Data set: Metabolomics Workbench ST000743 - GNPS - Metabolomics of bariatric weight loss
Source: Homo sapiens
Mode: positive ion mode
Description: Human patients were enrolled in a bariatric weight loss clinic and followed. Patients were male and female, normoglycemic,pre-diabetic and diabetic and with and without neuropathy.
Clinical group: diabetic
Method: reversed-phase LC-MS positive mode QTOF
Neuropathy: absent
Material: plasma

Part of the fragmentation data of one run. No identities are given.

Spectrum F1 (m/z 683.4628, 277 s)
59.0624|4.0, 223.0541|0.9, 336.1888|1.3, 337.1757|1.1, 454.1457|0.8, 455.1330|0.8, 509.1925|1.5, 510.1944|5.6, 511.1919|5.5, 566.2491|2.4, 566.2680|0.8, 567.2458|3.3, 567.2723|3.8, 621.2953|1.0, 621.3227|2.4, 622.3185|11.2, 623.3187|64.9, 623.4193|1.1, 624.3320|1.0, 624.4503|1.2, 643.3136|1.5, 683.4651|100.0

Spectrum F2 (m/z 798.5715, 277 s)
149.0232|5.3, 167.0347|1.8, 177.1395|1.2, 178.1189|1.0, 184.0740|16.1, 261.1504|1.5, 279.1600|2.8, 391.2822|27.5, 408.3209|1.5, 738.3612|2.5, 740.4337|0.8, 780.5565|64.0, 798.5652|100.0

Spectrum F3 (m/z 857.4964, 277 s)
184.0627|2.0, 184.0752|6.9, 219.1752|5.6, 237.1179|3.3, 275.0877|10.2, 318.1057|1.5, 361.0966|5.6, 467.2579|3.7, 579.2632|19.2, 643.2912|19.8, 644.2867|5.4, 699.4857|4.5, 737.2571|3.4, 797.4254|100.0, 797.4732|10.7, 840.5596|8.6, 857.4967|95.5

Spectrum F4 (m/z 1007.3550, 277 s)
386.3391|1.4, 387.1968|1.4, 387.2287|5.6, 387.2884|1.4, 616.1796|3.5, 617.1785|15.9, 643.2930|10.8, 895.2096|17.1, 895.2443|55.6, 951.2651|12.9, 951.3095|16.5, 1007.3435|100.0

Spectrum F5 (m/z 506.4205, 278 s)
71.0882|3.3, 88.1130|59.8, 147.0133|12.7, 171.1343|42.8, 321.0461|14.1, 321.1141|18.8, 375.9068|5.1, 377.0954|90.0, 377.1639|15.2, 377.1878|15.2, 377.1955|22.9, 433.1562|10.9, 433.2480|65.3, 489.2013|5.8, 489.2201|23.1, 489.3107|100.0

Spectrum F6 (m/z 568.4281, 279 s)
145.0934|1.5, 159.1185|1.2, 173.1291|1.9, 181.0928|2.1, 185.1338|2.3, 194.1103|1.2, 211.1485|1.5, 305.2288|1.5, 322.2218|1.5, 338.2668|3.1, 349.2613|1.2, 375.2695|1.2, 430.3139|1.7, 430.3305|1.3, 476.3607|12.3, 489.3871|1.4, 512.1940|6.6, 533.4273|1.5, 533.4671|1.2, 550.4099|2.2, 551.5087|2.5, 568.4282|100.0

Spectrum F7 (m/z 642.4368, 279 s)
119.0846|1.1, 239.2377|1.5, 273.2096|1.3, 281.1162|1.1, 337.1843|2.2, 338.1875|1.2, 385.2903|3.6, 455.1229|1.1, 456.1294|1.9, 457.1383|2.7, 487.3561|1.5, 505.3568|5.8, 511.1845|3.3, 512.1959|7.9, 513.1983|11.9, 568.2550|5.0, 569.2600|12.6, 624.3246|3.8, 625.3224|100.0, 625.4017|9.1, 625.4554|1.1, 642.4406|5.9

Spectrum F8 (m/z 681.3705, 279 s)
59.0626|1.6, 215.1424|2.1, 223.0514|4.2, 241.1949|1.1, 271.2057|5.3, 279.1142|6.2, 335.1776|9.8, 397.0613|1.6, 453.1241|9.6, 509.1855|34.0, 565.2485|36.3, 619.3334|1.4, 621.3096|100.0, 622.3170|5.2, 681.3705|26.4

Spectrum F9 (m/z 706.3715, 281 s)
86.0724|16.7, 86.0967|3.4, 184.0735|8.0, 356.0806|1.4, 357.0748|6.0, 358.0836|1.4, 373.1053|6.6, 374.0995|1.5, 432.0883|2.0, 447.1279|4.6, 448.1288|3.2, 449.1108|2.4, 509.1847|1.7, 621.3070|2.8, 622.3059|3.8, 645.2958|1.4, 646.2750|2.4, 646.3085|8.5, 671.1731|2.5, 671.3925|2.5, 688.5301|1.5, 706.3793|100.0

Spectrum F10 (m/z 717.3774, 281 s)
97.0766|45.0, 124.9975|1.9, 184.0735|52.2, 616.1764|5.0, 621.2971|2.9, 644.2869|1.9, 659.2404|1.0, 659.2676|1.5, 682.3904|1.0, 699.5642|1.0, 700.3988|1.5, 717.3821|100.0

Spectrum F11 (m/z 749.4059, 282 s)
87.0554|16.7, 128.1111|1.1, 128.9512|2.1, 129.0507|2.1, 129.1022|74.6, 129.1428|2.1, 184.0703|12.7, 509.1974|6.4, 621.2985|6.7, 621.3212|2.8, 621.3435|7.9, 622.3147|5.1, 643.2905|25.5, 643.3343|2.8, 708.2422|7.3, 719.2397|1.7, 719.2662|1.7, 719.2983|0.8, 749.3996|100.0

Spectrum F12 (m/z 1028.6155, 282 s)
391.2823|1.3, 509.1890|3.3, 565.2476|7.4, 621.3114|100.0, 638.3393|58.7, 1028.6096|32.8

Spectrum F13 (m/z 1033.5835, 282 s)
411.9642|0.9, 413.2657|40.6, 621.2955|0.9, 643.2913|78.8, 1033.5712|100.0

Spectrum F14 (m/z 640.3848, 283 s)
223.0523|2.7, 224.0556|2.2, 271.2061|1.6, 272.2101|2.3, 273.2130|1.5, 279.1152|2.5, 280.1189|3.0, 281.1213|1.9, 335.1783|2.4, 336.1816|4.0, 337.1849|3.2, 453.1244|1.5, 454.1276|4.9, 455.1303|5.8, 509.1862|2.7, 510.1904|14.7, 511.1930|24.2, 566.2529|7.6, 567.2560|26.6, 621.3279|1.2, 622.3157|6.4, 623.3179|100.0

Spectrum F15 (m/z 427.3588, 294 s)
121.1000|2.4, 149.1011|3.0, 151.0756|2.1, 165.0918|29.1, 166.0930|2.7, 178.0944|2.6, 185.1108|2.0, 191.1091|3.8, 203.1038|2.5, 205.1192|3.4, 219.1406|4.5, 233.1570|2.4, 265.1813|2.3, 345.2781|4.2, 371.3076|3.2, 383.1801|2.3, 392.3304|5.5, 409.3551|2.3, 409.3793|2.9, 410.3395|38.5, 410.4305|2.6, 427.3624|100.0

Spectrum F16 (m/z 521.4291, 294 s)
59.0620|11.9, 88.1111|3.7, 89.1152|0.7, 102.1263|4.8, 103.1270|0.6, 123.1173|0.5, 147.1131|0.8, 184.0734|0.6, 251.0991|0.7, 361.1006|2.6, 416.3727|1.0, 417.1632|15.8, 503.3694|1.8, 503.4027|0.7, 503.4515|2.5, 504.3156|3.7, 521.4338|100.0

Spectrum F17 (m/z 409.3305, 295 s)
71.0867|8.8, 149.0226|93.7, 149.0540|5.4, 150.0260|54.4, 151.0755|10.1, 165.0925|18.7, 167.0341|13.7, 177.0912|8.4, 205.1219|9.2, 237.1417|5.8, 251.1629|5.6, 265.1916|15.2, 279.1933|6.1, 280.1739|5.4, 289.2153|7.0, 293.2069|8.5, 307.2275|8.2, 317.2573|6.2, 321.2420|10.5, 391.3262|19.7, 391.3987|5.8, 392.2903|100.0

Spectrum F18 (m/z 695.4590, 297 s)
71.0638|3.8, 74.0961|1.8, 512.4364|1.2, 579.5098|1.2, 579.5385|1.8, 580.5397|96.8, 635.2048|1.0, 635.3382|2.9, 636.4273|1.6, 642.5413|1.3, 659.4884|1.3, 678.5217|2.4, 695.4678|100.0

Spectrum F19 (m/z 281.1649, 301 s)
65.0410|1.7, 121.0274|2.7, 122.0328|2.8, 123.0316|1.6, 123.0393|1.7, 149.0228|65.7, 150.0257|83.8, 151.0286|100.0, 205.0861|5.5, 206.0876|5.8, 207.0906|21.4, 281.1655|28.3

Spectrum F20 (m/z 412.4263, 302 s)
59.0645|23.0, 88.1151|2.7, 109.0973|3.0, 119.0819|1.6, 297.2778|17.6, 301.1548|10.1, 395.3510|2.9, 395.3885|88.4, 412.4206|100.0

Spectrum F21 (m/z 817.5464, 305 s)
163.1120|3.9, 184.0734|2.0, 219.1757|7.1, 444.2153|0.7, 470.2334|2.2, 503.2927|2.5, 526.2935|1.3, 576.2741|12.6, 632.3354|22.5, 638.4526|1.2, 670.3706|1.2, 688.3961|51.0, 697.5279|5.7, 713.4420|0.7, 713.4960|4.8, 744.4641|13.4, 757.5113|0.8, 757.5572|2.5, 759.5773|5.6, 799.5797|0.7, 800.5300|3.3, 817.5562|100.0

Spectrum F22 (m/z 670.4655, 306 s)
59.0622|2.6, 91.0509|1.2, 95.0814|1.2, 119.0870|15.7, 133.0616|1.9, 135.0799|7.3, 239.2347|7.3, 239.2514|1.9, 369.2222|4.8, 373.3446|2.4, 373.3699|2.4, 385.2935|40.7, 385.3246|1.6, 501.3585|27.5, 519.3345|1.4, 519.3465|5.6, 519.3696|52.9, 617.5230|2.1, 653.3809|5.3, 653.4496|93.0, 653.5160|8.5, 670.4619|100.0

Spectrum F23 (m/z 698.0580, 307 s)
146.9813|2.3, 474.4699|2.5, 514.4611|72.2, 515.4647|21.4, 638.1644|3.2, 638.4534|100.0, 639.4509|49.6, 695.2949|1.6

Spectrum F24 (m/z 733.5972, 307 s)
184.0735|22.6, 675.5458|100.0, 733.5983|21.0

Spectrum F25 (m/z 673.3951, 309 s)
59.0657|20.8, 184.0736|100.0, 282.2813|15.1, 395.2242|35.8, 395.3083|17.9, 615.1889|44.7, 671.4112|23.3, 673.3896|87.7

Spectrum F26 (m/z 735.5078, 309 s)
184.0730|15.6, 185.0764|8.2, 186.0842|1.5, 514.4608|6.7, 552.4853|6.5, 558.1820|1.7, 616.1812|2.1, 617.1875|39.9, 638.4520|4.7, 638.4880|2.6, 654.4266|3.8, 675.2322|8.8, 675.9844|3.7, 676.4733|5.8, 676.5457|16.8, 676.5925|2.9, 677.5545|100.0, 697.4943|2.0, 697.5239|10.3, 705.5143|8.8, 714.4372|2.5, 718.4947|2.0

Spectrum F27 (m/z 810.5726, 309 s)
184.0728|19.1, 413.2743|1.1, 627.5616|1.4, 639.4884|1.4, 669.5436|1.4, 697.5322|3.1, 698.5252|1.1, 750.4381|1.9, 750.4594|5.1, 750.5064|4.1, 751.4476|1.1, 751.5676|1.1, 752.5269|100.0, 752.5861|2.2, 779.5217|1.5, 792.5944|8.6

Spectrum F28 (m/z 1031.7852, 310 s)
622.3036|28.7, 694.5332|7.0, 697.4813|2.3, 697.5104|22.2, 697.5439|3.5, 698.5067|7.0, 698.5456|18.7, 713.4943|4.7, 1001.9427|21.0, 1031.7875|100.0

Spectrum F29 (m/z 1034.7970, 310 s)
413.2689|8.5, 414.2595|3.0, 514.4526|2.0, 514.4625|7.5, 638.4395|2.2, 638.4585|13.5, 643.2822|2.0, 643.3011|8.9, 644.2514|2.6, 644.2914|4.2, 644.3184|11.0, 697.5204|100.0, 698.5238|4.8, 698.5457|4.1, 698.5664|2.1, 974.5119|2.4, 1034.7863|61.6

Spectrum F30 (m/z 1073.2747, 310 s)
104.1107|5.1, 583.2501|6.0, 638.4619|5.2, 697.4968|6.6, 697.5284|100.0, 697.5557|9.8, 698.5073|6.6, 698.5281|31.7, 698.5523|5.5, 714.4938|16.6, 774.5211|6.9, 831.4741|7.2, 980.6083|15.6, 1013.3519|31.6, 1013.4575|26.4, 1013.5001|11.9, 1052.9783|12.1, 1053.5669|8.1, 1055.5148|16.1

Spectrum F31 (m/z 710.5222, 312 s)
88.1115|0.9, 184.0737|0.6, 426.2408|0.7, 444.2564|0.7, 514.4558|1.9, 527.4654|1.6, 540.4671|1.2, 569.4493|1.9, 638.4585|4.8, 651.4423|0.9, 651.4670|1.1, 664.4749|1.8, 693.3531|0.6, 693.4395|1.3, 697.5297|13.1, 710.5237|100.0

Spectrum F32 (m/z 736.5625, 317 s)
184.0730|15.4, 678.5090|100.0, 736.5618|24.0

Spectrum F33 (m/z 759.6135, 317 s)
184.0734|21.2, 701.5607|100.0, 759.6086|23.1

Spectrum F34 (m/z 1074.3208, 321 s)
540.4727|2.5, 540.4947|1.0, 643.3095|3.4, 664.4400|1.5, 664.4656|8.6, 665.4616|10.0, 721.4319|1.0, 723.5391|100.0, 724.5007|3.7, 724.5423|48.0, 740.5403|1.4, 1012.5367|2.0, 1013.4980|1.6, 1014.5003|2.8, 1014.6082|1.6, 1044.2029|1.4, 1044.4198|3.6, 1044.5566|2.0, 1044.5977|3.7, 1048.0630|1.6, 1074.3090|80.3

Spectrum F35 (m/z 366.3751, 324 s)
88.1131|100.0, 279.0949|3.7, 284.3000|1.3, 349.3483|3.8, 366.3753|18.3

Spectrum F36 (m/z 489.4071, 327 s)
59.0635|9.7, 99.0949|0.6, 160.9862|1.1, 165.0952|1.1, 317.1097|2.7, 355.2698|0.6, 364.3580|6.1, 377.1329|1.2, 429.3647|3.7, 431.2494|1.2, 431.3421|6.2, 431.3725|0.6, 454.3648|1.9, 471.4317|2.6, 472.3577|2.6, 489.4092|100.0

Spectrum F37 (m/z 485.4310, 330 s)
59.0625|100.0, 264.2674|3.5, 301.1319|7.4, 450.4242|18.1, 467.3322|36.8, 467.4565|13.8

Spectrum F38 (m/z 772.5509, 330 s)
184.0730|10.7, 653.4707|1.7, 712.5453|10.9, 772.5507|100.0

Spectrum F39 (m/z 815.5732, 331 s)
184.0717|10.8, 185.0734|2.8, 186.0753|1.8, 219.1737|16.1, 233.1908|7.8, 362.1688|1.4, 528.4970|1.0, 599.4905|4.6, 609.2729|1.1, 626.5145|4.1, 652.4553|1.5, 730.5215|3.2, 730.5500|2.0, 752.5478|2.0, 756.5311|14.8, 756.5760|1.0, 757.5513|60.0, 776.4983|1.0, 798.5276|9.7, 803.5520|0.8, 804.5775|5.5, 815.5807|100.0

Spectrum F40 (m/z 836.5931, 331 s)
165.0903|3.9, 184.0719|8.0, 429.3663|3.9, 446.4013|1.1, 776.5128|2.7, 776.5650|1.0, 777.4601|1.2, 778.5347|100.0, 778.6136|1.0, 818.5771|1.1, 836.5891|44.5

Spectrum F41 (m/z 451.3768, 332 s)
59.0621|5.3, 151.0750|5.8, 165.0902|7.0, 177.0925|7.2, 179.1075|4.1, 181.0880|3.3, 191.1048|7.0, 205.1278|3.9, 219.1370|3.5, 233.1520|3.3, 251.1678|3.5, 261.1846|3.3, 275.2024|4.5, 279.1978|9.0, 293.2034|3.5, 293.2153|3.8, 321.2406|3.7, 335.2635|4.6, 373.3133|10.2, 391.3191|14.6, 409.3336|25.8, 451.3787|100.0

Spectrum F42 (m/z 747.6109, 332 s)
184.0730|31.5, 301.1374|0.7, 465.3445|1.1, 469.3237|1.4, 689.5609|38.7, 729.5950|4.1, 741.5214|0.5, 747.6047|100.0

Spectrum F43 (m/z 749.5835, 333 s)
184.0747|12.8, 566.4913|67.1, 690.4865|100.0, 691.5792|6.2

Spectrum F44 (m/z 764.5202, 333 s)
146.9783|1.6, 184.0733|5.2, 569.4747|4.2, 575.5011|3.0, 579.5258|3.3, 579.5515|1.8, 581.4486|2.6, 581.4799|1.8, 593.4548|6.1, 623.5058|5.3, 693.4467|6.1, 705.4605|7.1, 706.5045|1.7, 706.5319|1.7, 717.4213|2.1, 717.4594|7.7, 730.5256|3.1, 752.5215|45.5, 754.5193|1.7, 755.5432|4.4, 756.5385|2.8, 764.5267|100.0

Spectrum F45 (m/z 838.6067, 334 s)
184.0739|10.5, 753.5102|1.5, 753.5419|1.6, 779.5576|1.1, 780.5551|100.0, 838.6050|39.8

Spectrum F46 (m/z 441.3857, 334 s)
59.0644|100.0, 186.1606|14.0, 219.1754|20.3, 383.3225|57.1, 423.3677|21.2, 424.3702|42.4, 424.4001|35.3, 424.4172|84.8

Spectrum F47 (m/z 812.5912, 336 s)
184.0732|11.7, 752.5176|1.6, 754.5405|100.0, 812.5931|40.5

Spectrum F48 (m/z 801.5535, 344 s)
184.0731|3.9, 203.1428|1.1, 219.1746|54.2, 728.4653|1.4, 784.5266|10.7, 799.0082|0.6, 801.5620|100.0

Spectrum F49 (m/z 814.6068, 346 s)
184.0730|10.9, 631.4719|2.2, 755.4605|2.5, 756.5555|100.0, 814.6049|27.3

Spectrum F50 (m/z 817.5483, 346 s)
179.1046|3.0, 184.0723|9.3, 185.0825|1.6, 186.0782|1.1, 219.1753|15.3, 235.1641|1.8, 582.3609|1.1, 634.4882|2.4, 688.3910|4.5, 730.5344|1.7, 730.5540|2.4, 744.4363|2.2, 744.4655|3.3, 757.4903|1.0, 758.5519|5.8, 758.5772|2.2, 759.5660|56.7, 781.5479|1.3, 800.5244|1.5, 802.5377|1.0, 803.5662|2.5, 817.5439|100.0

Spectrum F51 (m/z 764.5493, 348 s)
184.0722|16.7, 185.0766|2.8, 186.0734|2.7, 542.4886|2.8, 543.4887|2.7, 579.5241|4.0, 579.5548|3.4, 619.4761|3.8, 620.4824|4.0, 623.5024|10.4, 666.4906|5.5, 667.4915|2.5, 703.5771|3.5, 705.5778|9.1, 706.5822|41.2, 725.5605|25.1, 726.5625|25.1, 727.5682|1.8, 730.5355|2.4, 743.4600|3.8, 744.4573|3.4, 764.5513|100.0

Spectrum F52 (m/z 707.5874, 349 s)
184.0735|16.0, 185.0769|9.1, 186.0774|10.1, 187.0819|2.9, 689.5687|0.9, 707.5883|100.0

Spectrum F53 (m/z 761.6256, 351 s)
184.0731|22.4, 703.5767|100.0, 761.6229|21.3

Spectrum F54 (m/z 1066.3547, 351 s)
184.0740|15.2, 542.4750|2.3, 542.4863|1.2, 542.5099|2.2, 666.4863|10.0, 667.4753|1.8, 667.5294|2.1, 703.5769|100.0, 704.5819|48.7, 725.5567|60.2, 726.5693|24.0, 726.6167|1.3, 1062.9679|1.3, 1066.3459|62.6

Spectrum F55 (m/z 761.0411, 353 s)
184.0730|27.3, 185.0780|1.9, 186.0773|1.9, 478.3326|3.2, 520.5199|1.0, 524.3141|4.3, 597.4937|3.0, 632.9199|2.3, 682.4551|1.6, 703.5772|100.0, 761.0416|83.8

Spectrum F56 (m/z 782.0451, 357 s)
86.0966|1.1, 124.9990|2.9, 184.0727|100.0, 185.0761|2.1, 520.3383|1.4, 780.0742|4.3, 782.0395|2.5

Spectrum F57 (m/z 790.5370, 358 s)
184.0737|3.6, 369.3522|18.3, 404.3891|7.2, 585.4875|0.9, 607.4678|10.4, 645.4827|0.6, 649.5106|1.7, 731.4628|10.8, 732.5536|9.8, 751.5793|3.0, 752.5800|3.1, 778.5283|1.2, 790.5426|100.0

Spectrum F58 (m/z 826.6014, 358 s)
184.0729|13.2, 643.5225|0.7, 767.4719|0.9, 768.5548|61.8, 782.5678|0.7, 826.5933|100.0

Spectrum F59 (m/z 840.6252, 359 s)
184.0725|10.1, 782.5701|100.0, 840.6212|23.5

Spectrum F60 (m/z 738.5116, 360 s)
184.0753|0.9, 311.2470|0.7, 313.2723|4.0, 542.4979|2.2, 549.4951|1.2, 568.4780|0.9, 568.5037|1.1, 597.4868|62.1, 666.4656|1.1, 666.4877|1.7, 666.5098|0.9, 679.4604|0.7, 679.4866|0.8, 692.4781|0.6, 692.5062|2.8, 725.5570|13.6, 736.1326|0.8, 738.5193|100.0

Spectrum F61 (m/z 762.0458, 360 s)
184.0725|7.9, 185.0742|1.1, 472.2468|1.5, 478.3370|3.4, 500.3146|6.2, 528.3251|2.6, 528.5167|4.7, 573.4808|4.5, 579.4753|2.5, 599.4838|1.4, 621.4943|5.9, 676.5310|1.1, 682.4581|1.1, 703.5762|13.3, 703.6135|1.7, 708.4751|2.6, 725.5517|1.5, 732.5018|3.0, 732.5352|1.1, 749.0826|1.5, 756.5600|1.7, 762.0458|100.0

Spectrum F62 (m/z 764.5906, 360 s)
184.0729|30.6, 337.2741|6.7, 339.2905|1.8, 579.5351|1.9, 623.5051|100.0, 706.5396|85.5, 751.5847|1.3

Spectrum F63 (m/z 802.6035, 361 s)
184.0725|16.3, 219.1735|9.5, 220.1780|3.4, 597.4891|2.0, 619.4670|31.3, 743.4622|34.7, 744.5535|100.0, 785.5419|1.9, 799.9786|1.8
